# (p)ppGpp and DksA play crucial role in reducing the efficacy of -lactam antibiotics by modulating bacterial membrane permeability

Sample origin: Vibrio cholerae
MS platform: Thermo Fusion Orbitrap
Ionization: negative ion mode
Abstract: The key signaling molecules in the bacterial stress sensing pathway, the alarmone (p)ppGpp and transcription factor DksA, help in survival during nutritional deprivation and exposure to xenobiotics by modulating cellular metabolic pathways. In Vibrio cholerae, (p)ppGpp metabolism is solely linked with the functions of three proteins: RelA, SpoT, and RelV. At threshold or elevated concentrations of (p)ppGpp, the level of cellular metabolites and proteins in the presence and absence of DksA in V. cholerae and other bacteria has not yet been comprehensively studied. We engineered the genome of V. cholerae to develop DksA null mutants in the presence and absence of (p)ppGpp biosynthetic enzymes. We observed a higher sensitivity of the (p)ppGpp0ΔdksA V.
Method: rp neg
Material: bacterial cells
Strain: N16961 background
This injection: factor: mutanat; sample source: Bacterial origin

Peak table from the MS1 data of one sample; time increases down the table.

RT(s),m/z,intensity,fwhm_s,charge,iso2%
458,275.0160,3.0e3,12,-,-
460,148.9701,2.2e4,275,-,-
460,299.0162,5.9e3,57,-,-
460,174.8285,5.8e3,14,-,-
460,118.9924,5.4e3,96,-,-
460,172.8320,5.4e3,16,-,-
460,461.8813,4.3e3,12,-,-
462,387.1147,7.8e3,163,-,-
462,76.9878,5.7e3,23,-,-
462,150.9988,4.2e3,30,-,-
462,152.9968,4.0e3,12,-,-
464,182.9886,3.1e4,62,-,-
464,228.9941,1.5e4,39,-,-
464,233.0024,8.2e3,27,-,-
464,229.0105,5.2e3,7,-,-
464,197.0820,3.7e3,7,-,-
464,125.8730,3.3e3,19,-,-
465,219.0306,1.6e4,11,-,-
465,188.9980,1.2e4,78,-,-
465,285.0006,8.6e3,60,-,-
465,151.0399,3.4e3,9,-,-
467,138.0195,2.6e4,9,-,-
467,199.0435,1.0e4,7,-,-
467,172.8678,7.2e3,243,-,-
467,192.9589,6.7e3,48,-,-
467,424.9116,4.9e3,66,-,-
467,347.1350,4.2e3,9,-,-
469,851.4002,2.4e4,5,-,-
469,243.9470,4.9e3,154,-,-
469,290.9712,4.8e3,27,-,-
469,507.8757,4.5e3,62,-,-
469,254.9392,4.4e3,16,-,-
469,548.8736,4.1e3,30,-,-
469,147.9700,4.0e3,18,-,-
471,661.7876,2.3e4,5,2,-
471,157.0869,1.0e4,58,-,-
471,187.9344,6.4e3,60,-,-
471,103.0035,6.3e3,154,-,-
471,200.9978,6.3e3,11,-,-
471,277.9908,4.5e3,23,-,-
471,718.8558,4.3e3,11,-,-
471,485.8871,4.3e3,30,-,-
472,199.0000,1.4e4,32,-,-
472,342.2400,1.3e4,18,-,-
472,198.9316,4.4e3,43,-,-
472,174.8287,4.2e3,21,-,-
472,272.9122,3.4e3,14,-,-
474,191.0137,1.0e4,82,-,-
474,127.0763,9.2e3,16,-,-
474,172.9578,7.2e3,124,-,-
476,168.0301,1.1e4,16,-,-
476,178.9489,9.0e3,62,-,-
476,204.9246,5.9e3,92,-,-
476,126.8808,5.8e3,46,-,-
476,103.9763,4.3e3,9,-,-
478,254.9899,1.0e4,87,-,-
478,296.9512,4.3e3,16,-,-
480,269.1033,2.4e4,12,-,-
480,331.0224,7.7e3,80,-,-
480,233.0043,7.2e3,28,-,-
481,91.0146,1.1e4,18,-,-
481,317.0069,1.0e4,74,-,-
481,242.9898,8.5e3,55,-,-
481,224.9992,7.9e3,55,-,-
481,213.0156,7.4e3,67,-,-
481,214.9534,6.1e3,128,-,-
481,169.0081,6.0e3,23,-,-
483,286.9963,2.0e4,78,-,-
483,143.0712,1.3e4,369,-,-
483,292.0110,1.0e4,53,-,-
483,90.7730,7.4e3,53,-,-
483,205.0293,6.3e3,60,-,-
485,223.0200,2.2e4,25,-,-
485,152.9968,1.4e4,16,-,-
485,289.0120,1.4e4,55,-,-
485,236.9793,1.4e4,37,-,-
485,185.0819,9.7e3,248,-,-
485,99.0449,5.1e3,12,-,-
485,367.9185,5.0e3,46,-,-
487,153.0556,1.5e4,9,-,-
487,216.9930,1.3e4,19,-,-
487,292.0064,1.1e4,73,-,-
487,363.0288,9.1e3,62,-,-
487,549.2037,8.9e3,7,-,-
487,198.9227,7.0e3,82,-,-
487,343.9789,6.5e3,43,-,-
487,640.8399,5.4e3,21,-,-
488,261.1346,3.0e4,11,-,-
488,692.3613,1.3e4,9,-,-
488,221.0043,1.2e4,64,-,-
488,257.0055,1.1e4,48,-,-
488,162.9987,9.9e3,160,-,-
488,159.0073,8.7e3,92,-,-
488,193.0093,8.6e3,30,-,-
490,294.9822,2.2e4,9,-,-
490,349.0132,1.4e4,76,-,-
490,173.0030,9.6e3,35,-,-
490,317.9515,7.5e3,57,-,-
490,179.0349,5.0e3,16,-,-
490,193.0506,4.5e3,12,-,-
492,211.0000,2.3e4,80,-,-
492,275.0159,7.2e3,34,-,-
492,310.9963,5.4e3,14,-,-
492,336.0127,5.0e3,12,-,-
494,130.9835,1.7e4,266,-,-
494,160.9760,1.6e4,259,-,-
494,349.9123,6.5e3,101,-,-
494,372.9943,6.1e3,27,-,-
494,316.0064,3.9e3,16,-,-
495,90.9927,2.0e4,67,-,-
495,207.0050,1.4e4,78,-,-
495,114.9897,1.2e4,121,-,-
495,277.9952,1.2e4,44,-,-
495,230.9890,1.0e4,27,-,-
495,302.9912,9.5e3,67,-,-
495,237.0357,8.6e3,39,-,-
495,229.0103,8.3e3,19,-,-
495,447.9187,6.4e3,48,-,-
495,174.8290,5.2e3,14,-,-
495,199.0976,5.2e3,23,-,-
497,259.9339,3.1e4,222,-,-
497,291.9864,1.1e4,18,-,-
497,248.9994,9.0e3,21,-,-
497,440.8892,8.7e3,44,-,-
497,204.9246,8.0e3,16,-,-
497,372.9018,7.7e3,69,-,-
497,305.0070,7.5e3,14,-,-
497,329.0068,6.3e3,48,-,-
497,234.9119,5.7e3,97,-,-
499,164.9272,3.1e4,294,-,-
499,175.9686,1.6e4,296,-,-
499,531.8837,1.5e4,135,-,-
499,334.9975,1.4e4,80,-,-
499,208.9366,1.3e4,188,-,-
499,196.9843,1.1e4,51,-,-
499,385.8800,8.3e3,60,-,-
499,185.0031,6.8e3,11,-,-
499,249.9050,6.2e3,83,-,-
499,118.9924,5.0e3,21,-,-
499,154.0144,4.8e3,14,-,-
501,309.9969,3.1e4,21,-,-
501,272.9805,1.2e4,35,-,-
501,228.9636,6.2e3,90,-,-
503,293.0067,3.2e4,21,-,-
503,208.9843,2.3e4,21,-,-
503,287.0325,1.5e4,64,-,-
503,413.0256,1.3e4,64,-,-
503,261.0166,1.2e4,37,-,-
503,91.0136,1.1e4,41,-,-
503,269.0057,9.0e3,64,-,-
503,370.8867,8.0e3,97,-,-
504,224.9957,3.4e4,41,-,-
504,206.9887,3.3e4,20,-,-
504,145.0869,3.2e4,11,-,-
504,268.9852,3.2e4,34,-,-
504,204.9894,2.2e4,32,-,-
504,333.0183,2.1e4,64,-,-
504,232.9148,1.6e4,145,-,-
504,175.9594,1.3e4,209,-,-
504,282.9779,8.8e3,34,-,-
504,142.9924,7.6e3,67,-,-
504,468.8969,6.7e3,106,-,-
504,307.0221,6.4e3,12,-,-
504,427.0047,5.4e3,14,-,-
504,299.0161,5.3e3,25,-,-
506,209.0043,3.7e4,27,-,-
506,171.1026,3.3e4,9,-,-
506,304.9867,3.3e4,53,-,-
506,243.9563,1.5e4,158,-,-
506,205.0094,1.4e4,67,-,-
506,527.8718,1.1e4,78,-,-
506,239.0114,7.8e3,43,-,-
506,288.9367,7.2e3,87,-,-
506,225.0156,6.7e3,44,-,-
508,305.0231,3.8e4,71,-,-
508,336.9932,3.7e4,59,-,-
508,396.9945,1.1e4,39,-,-
508,325.9883,9.8e3,46,-,-
508,354.0031,9.3e3,43,-,-
508,219.0051,8.9e3,37,-,-
508,329.0231,8.2e3,9,-,-
508,159.1025,7.4e3,11,-,-
508,595.8596,6.7e3,37,-,-
508,447.9190,5.1e3,11,-,-
510,250.9950,2.5e4,48,-,-
510,274.9962,2.1e4,35,-,-
510,186.9988,1.7e4,44,-,-
510,462.8789,1.0e4,188,-,-
510,154.9924,9.5e3,62,-,-
510,412.8990,8.5e3,149,-,-
510,367.9067,6.6e3,250,-,-
510,103.9763,5.4e3,23,-,-
511,255.0263,1.9e4,48,-,-
511,227.0112,1.7e4,57,-,-
511,300.9024,1.6e4,80,-,-
511,352.9881,1.3e4,59,-,-
511,379.0036,9.5e3,37,-,-
511,444.9954,8.0e3,28,-,-
511,324.0125,7.6e3,41,-,-
511,189.9315,6.8e3,12,-,-
511,453.8676,6.4e3,83,-,-
513,319.0025,3.1e4,55,-,-
513,327.9213,2.3e4,160,-,-
513,307.0025,2.2e4,43,-,-
513,215.9218,2.0e4,103,-,-
513,350.9285,1.7e4,179,-,-
513,301.0121,1.3e4,75,-,-
513,233.0045,1.2e4,43,-,-
513,166.9243,9.9e3,197,-,-
515,306.9823,3.4e4,27,-,-
515,311.9438,1.3e4,130,-,-
515,304.9141,1.1e4,126,-,-
515,248.9793,8.0e3,35,-,-
515,393.9757,7.3e3,25,-,-
515,521.8549,6.9e3,48,-,-
515,427.0412,5.6e3,14,-,-
517,242.9862,3.4e4,30,-,-
517,257.0019,2.1e4,46,-,-
517,174.9987,1.9e4,12,-,-
517,325.0133,1.9e4,23,-,-
517,243.0062,1.5e4,59,-,-
517,170.9874,1.3e4,64,-,-
517,317.8925,9.0e3,94,-,-
517,650.8687,8.6e3,60,-,-
517,408.8872,7.9e3,59,-,-
517,432.8655,7.8e3,11,-,-
517,347.0338,7.6e3,43,-,-
517,227.9668,6.1e3,11,-,-
519,300.9915,3.0e4,27,-,-
519,190.9937,2.3e4,37,-,-
519,236.9957,2.1e4,39,-,-
519,463.8962,1.9e4,128,-,-
519,365.0245,1.8e4,57,-,-
519,152.0352,1.7e4,12,-,-
519,253.0107,1.4e4,55,-,-
519,195.0050,1.4e4,18,-,-
519,313.0121,1.2e4,44,-,-
519,504.8647,1.2e4,91,-,-
519,315.0276,1.1e4,57,-,-
519,498.9161,9.6e3,59,-,-
519,334.9774,7.7e3,14,-,-
519,459.0110,7.2e3,12,-,-
519,217.0094,6.3e3,35,-,-
519,477.0014,6.1e3,12,-,-
520,401.9257,3.8e4,133,-,-
520,223.0000,3.6e4,39,-,-
520,271.0012,2.7e4,78,-,-
520,514.8935,2.5e4,131,-,-
520,319.0387,2.1e4,64,-,-
520,159.1026,1.4e4,9,-,-
520,321.0184,1.4e4,44,-,-
520,605.8882,1.1e4,62,-,-
520,327.9921,9.5e3,21,-,-
520,155.0097,9.0e3,87,-,-
520,361.0131,8.7e3,34,-,-
520,301.0483,8.6e3,39,-,-
520,324.0172,8.5e3,39,-,-
520,299.0326,8.2e3,23,-,-
522,369.0355,3.2e4,48,-,-
522,260.9967,2.9e4,28,-,-
522,278.9912,1.8e4,11,-,-
522,271.0175,1.2e4,55,-,-
522,181.9174,1.1e4,183,-,-
522,257.9191,9.6e3,62,-,-
522,572.8522,9.1e3,69,-,-
522,379.0400,8.3e3,11,-,-
522,230.9000,6.9e3,16,-,-
524,263.0121,1.7e4,28,-,-
524,379.9312,1.5e4,110,-,-
524,343.9789,1.1e4,12,-,-
524,325.9065,1.0e4,69,-,-
524,313.8807,8.8e3,41,-,-
524,386.0093,8.4e3,27,-,-
524,284.9805,8.2e3,71,-,-
526,339.0088,3.2e4,46,-,-
526,311.0133,3.2e4,27,-,-
526,289.0080,3.1e4,57,-,-
526,288.9918,3.1e4,69,-,-
526,294.9988,2.4e4,14,-,-
526,286.9762,2.4e4,23,-,-
526,395.9088,2.3e4,165,-,-
526,202.9937,1.9e4,55,-,-
526,368.8898,1.7e4,114,-,-
526,345.0182,9.7e3,32,-,-
526,444.8913,7.8e3,51,-,-
526,234.9837,7.2e3,16,-,-
527,121.9439,3.5e4,254,-,-
527,327.9875,3.5e4,12,-,-
527,292.9870,2.7e4,34,-,-
527,757.1693,2.3e4,14,1,-
527,218.9887,2.1e4,28,-,-
527,270.9812,1.5e4,32,-,-
527,445.0317,1.3e4,52,-,-
527,342.0025,1.1e4,21,-,-
527,157.0869,1.0e4,14,-,-
527,340.8996,8.1e3,110,-,-
529,269.0020,2.4e4,55,-,-
529,394.8910,2.3e4,261,-,-
529,224.9793,1.3e4,11,-,-
529,371.9933,1.2e4,28,-,-
529,200.9980,1.2e4,59,-,-
529,369.0192,9.2e3,50,-,-
531,354.9837,3.2e4,48,-,-
531,252.9906,2.2e4,60,-,-
531,174.0019,2.1e4,110,-,-
531,255.9220,1.9e4,135,-,-
531,582.8810,1.7e4,108,-,-
531,434.9912,1.7e4,55,-,-
531,298.9967,1.6e4,27,-,-
531,459.8844,1.6e4,89,-,-
531,351.0450,1.5e4,34,-,-
531,436.8772,1.3e4,73,-,-
531,418.9160,1.2e4,103,-,-
531,335.0338,1.0e4,44,-,-
531,403.9996,1.0e4,21,-,-
531,486.9034,9.7e3,119,-,-
531,113.9260,9.7e3,50,-,-
533,303.0074,3.0e4,59,-,-
533,469.9131,2.8e4,115,-,-
533,324.9930,2.7e4,51,-,-
533,223.0969,2.5e4,11,-,-
533,327.0050,2.2e4,37,-,-
533,267.0063,2.1e4,55,-,-
533,391.8969,2.1e4,94,-,-
533,588.8980,2.0e4,80,-,-
533,397.0306,1.6e4,43,-,-
533,269.0219,1.5e4,30,-,-
533,285.0169,1.4e4,60,-,-
533,101.9336,1.2e4,69,-,-
533,297.0169,1.2e4,55,-,-
533,216.9372,1.1e4,76,-,-
533,409.0307,7.6e3,14,-,-
535,419.0325,3.8e4,46,-,-
535,446.9061,3.2e4,158,-,-
535,383.0152,3.0e4,52,-,-
535,371.0151,2.8e4,55,-,-
535,537.9006,1.7e4,107,-,-
535,254.9863,1.7e4,43,-,-
535,355.0036,1.4e4,7,-,-
535,235.0001,1.3e4,64,-,-
535,277.0105,1.2e4,52,-,-
535,401.0255,9.4e3,25,-,-
535,422.9911,8.0e3,37,-,-
536,335.0137,3.2e4,66,-,-
536,322.9773,3.0e4,27,-,-
536,353.0246,1.8e4,57,-,-
536,229.0094,1.6e4,14,-,-
536,543.2133,1.5e4,66,-,-
536,301.0076,1.4e4,41,-,-
536,289.0281,1.1e4,32,-,-
536,367.0036,1.0e4,11,-,-
538,166.0509,3.5e4,7,-,-
538,343.0194,2.7e4,30,-,-
538,415.0213,2.5e4,53,-,-
538,417.1557,1.8e4,16,-,-
538,255.0062,1.8e4,52,-,-
538,94.9948,1.7e4,73,-,-
538,317.0230,1.6e4,53,-,-
538,275.0122,1.1e4,27,-,-
540,463.1612,3.4e4,29,-,-
540,283.0014,3.3e4,57,-,-
540,287.0125,3.2e4,41,-,-
540,344.9957,3.2e4,27,-,-
540,274.9924,3.0e4,36,-,-
540,315.0075,2.7e4,59,-,-
540,348.9932,2.5e4,57,-,-
540,220.9843,1.8e4,43,-,-
540,366.9837,1.7e4,55,-,-
540,91.0138,1.2e4,43,-,-
540,170.8708,1.1e4,50,-,-
540,212.9982,8.3e3,37,-,-
542,362.9410,3.6e4,121,-,-
542,323.9094,3.0e4,139,-,-
542,367.0198,2.7e4,55,-,-
542,510.8815,2.2e4,59,-,-
542,401.0418,2.0e4,46,-,-
542,316.9869,1.9e4,60,-,-
542,389.0252,1.7e4,23,-,-
542,349.0293,1.5e4,44,-,-
542,429.0368,1.5e4,41,-,-
542,578.8691,1.3e4,60,-,-
542,359.9929,1.3e4,12,-,-
542,402.9850,1.2e4,39,-,-
542,301.0281,9.4e3,7,-,-
542,417.0369,8.8e3,12,-,-
543,286.9923,2.7e4,32,-,-
543,307.0186,2.6e4,32,-,-
543,221.0820,1.9e4,7,-,-
543,295.0018,1.9e4,36,-,-
543,318.9985,1.9e4,37,-,-
543,236.9792,1.6e4,9,-,-
543,321.0142,1.5e4,39,-,-
543,296.8905,1.5e4,60,-,-
543,477.0381,9.7e3,37,-,-
543,551.0159,9.1e3,18,-,-
545,374.9067,3.4e4,76,-,-
545,389.0057,3.4e4,52,-,-
545,312.9904,2.7e4,16,-,-
545,319.0186,2.4e4,36,-,-
545,293.0028,1.9e4,37,-,-
